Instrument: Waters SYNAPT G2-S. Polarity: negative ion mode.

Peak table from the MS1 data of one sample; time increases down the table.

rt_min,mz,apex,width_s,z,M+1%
13.67,326.841,9.8e2,21,-,-
13.67,196.920,4.0e2,16,-,-
13.67,198.881,2.5e2,16,-,-
13.69,264.872,7.8e2,19,-,-
13.69,154.894,4.7e2,27,-,-
13.69,195.913,3.2e2,20,-,-
13.71,112.985,2.6e2,20,-,-
13.71,562.681,2.3e2,7,-,-
13.73,150.900,3.2e2,23,-,-
13.73,220.882,2.3e2,21,-,-
13.75,235.925,6.6e2,34,-,-
13.75,332.797,5.5e2,17,-,-
13.75,416.756,4.2e2,16,-,-
13.75,154.890,3.9e2,10,-,-
13.75,332.857,3.7e2,11,-,-
13.75,151.923,3.1e2,20,-,-
13.75,313.811,3.0e2,20,-,-
13.75,371.838,2.9e2,24,-,-
13.75,381.798,2.3e2,17,-,-
13.77,145.931,1.5e3,28,-,-
13.77,631.176,3.8e2,8,-,-
13.77,393.767,2.6e2,16,-,-
13.79,101.940,4.6e2,8,-,-
13.79,133.931,3.7e2,32,-,-
13.79,391.785,2.4e2,14,-,-
13.81,241.882,1.6e3,40,-,-
13.81,207.931,3.3e2,13,-,-
13.81,352.852,3.3e2,8,-,-
13.81,392.775,2.2e2,15,-,-
13.82,239.902,6.6e2,26,-,-
13.82,463.936,3.0e2,8,-,-
13.84,270.828,1.8e3,37,-,-
13.84,248.846,1.2e3,34,-,-
13.84,197.892,1.0e3,29,-,-
13.84,346.812,6.3e2,33,-,-
13.84,136.922,4.2e2,5,-,-
13.84,156.894,2.2e2,14,-,-
13.86,186.930,5.1e2,9,-,-
13.88,272.826,4.3e2,38,-,-
13.88,170.890,3.9e2,13,-,-
